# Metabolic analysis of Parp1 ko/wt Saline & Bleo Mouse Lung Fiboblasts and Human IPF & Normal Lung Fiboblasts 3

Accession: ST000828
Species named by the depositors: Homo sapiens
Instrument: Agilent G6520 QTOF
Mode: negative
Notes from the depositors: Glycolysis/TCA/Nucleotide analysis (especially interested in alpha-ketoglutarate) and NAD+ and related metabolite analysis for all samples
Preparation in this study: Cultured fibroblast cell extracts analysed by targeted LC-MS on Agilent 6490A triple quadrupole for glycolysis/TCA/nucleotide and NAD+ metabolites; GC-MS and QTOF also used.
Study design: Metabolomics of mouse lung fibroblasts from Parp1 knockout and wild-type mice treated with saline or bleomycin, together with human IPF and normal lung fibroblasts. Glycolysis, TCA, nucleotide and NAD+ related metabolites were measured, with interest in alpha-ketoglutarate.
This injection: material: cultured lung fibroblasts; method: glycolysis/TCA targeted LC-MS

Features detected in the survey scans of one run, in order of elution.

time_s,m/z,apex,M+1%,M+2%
617,314.903,5.4e2,-,-
617,138.016,4.7e2,-,-
618,241.218,9.8e2,-,-
618,276.929,4.5e2,-,-
619,257.924,5.5e2,-,-
620,693.975,7.0e2,-,-
620,365.030,5.3e2,-,-
620,984.988,4.6e2,-,-
621,263.054,1.1e3,-,-
621,339.031,5.4e2,-,-
621,271.153,5.1e2,-,-
621,159.842,4.9e2,-,-
621,249.974,4.9e2,-,-
622,92.928,4.7e2,-,-
623,232.925,1.1e3,-,-
623,129.090,8.0e2,-,-
623,136.890,6.2e2,-,-
623,286.911,5.5e2,-,-
624,423.090,5.6e2,-,-
624,968.990,4.6e2,-,-
625,116.971,1.0e3,-,-
625,989.008,4.7e2,-,-
625,994.027,4.7e2,-,-
627,299.000,6.6e2,-,-
627,417.069,5.9e2,-,-
628,316.062,6.3e2,-,-
628,176.986,4.7e2,-,-
630,263.051,1.1e3,-,-
630,177.043,6.7e2,-,-
633,174.988,7.4e2,-,-
633,136.889,6.8e2,-,-
633,796.022,4.9e2,-,-
633,357.926,4.8e2,-,-
634,197.804,7.9e2,-,-
634,253.218,7.3e2,-,-
634,92.926,4.6e2,-,-
634,209.934,4.6e2,-,-
635,709.937,4.9e2,-,-
636,249.972,5.1e2,-,-
637,142.019,5.8e2,-,-
637,279.232,5.4e2,-,-
638,136.892,7.5e2,-,-
641,176.986,6.3e2,-,-
641,195.809,6.1e2,-,-
644,286.913,7.9e2,-,-
644,177.038,6.3e2,-,-
645,305.021,5.9e2,-,-
646,171.102,7.6e2,-,-
647,174.956,4.8e2,-,-
647,709.944,4.6e2,-,-
648,325.018,9.0e2,-,-
648,882.013,4.5e2,-,-
650,253.215,7.9e2,-,-
652,263.053,9.9e2,-,-
652,982.297,7.4e2,-,-
653,241.215,1.1e3,-,-
653,339.031,5.8e2,-,-
654,271.085,7.3e2,-,-
654,152.937,4.6e2,-,-
654,115.038,4.5e2,-,-
655,345.090,6.2e2,-,-
655,116.070,6.2e2,-,-
655,138.019,5.1e2,-,-
656,197.807,8.1e2,-,-
656,417.069,6.1e2,-,-
656,271.156,5.9e2,-,-
656,137.033,4.9e2,-,-
657,121.031,1.0e3,-,-
657,171.100,6.7e2,-,-
657,423.090,5.0e2,-,-
658,288.904,5.5e2,-,-
659,1007.991,5.2e2,-,-
661,263.050,1.0e3,-,-
663,176.985,6.4e2,-,-
664,249.972,5.6e2,-,-
665,345.086,6.3e2,-,-
665,235.179,6.1e2,-,-
666,161.010,7.6e2,-,-
666,316.060,7.5e2,-,-
666,1005.979,7.0e2,-,-
670,223.020,7.9e2,-,-
670,199.172,5.6e2,-,-
670,693.970,5.3e2,-,-
671,332.912,5.2e2,-,-
672,286.914,6.9e2,-,-
672,271.085,5.4e2,-,-
672,989.004,4.9e2,-,-
672,174.952,4.7e2,-,-
673,312.909,9.2e2,-,-
673,982.308,7.2e2,-,-
673,957.242,5.5e2,-,-
673,218.006,5.0e2,-,-
673,1079.993,4.7e2,-,-
675,116.073,5.0e2,-,-
676,192.957,5.6e2,-,-
676,757.979,5.0e2,-,-
677,288.907,5.9e2,-,-
678,174.955,5.5e2,-,-
680,1080.007,7.4e2,-,-
680,249.973,7.0e2,-,-
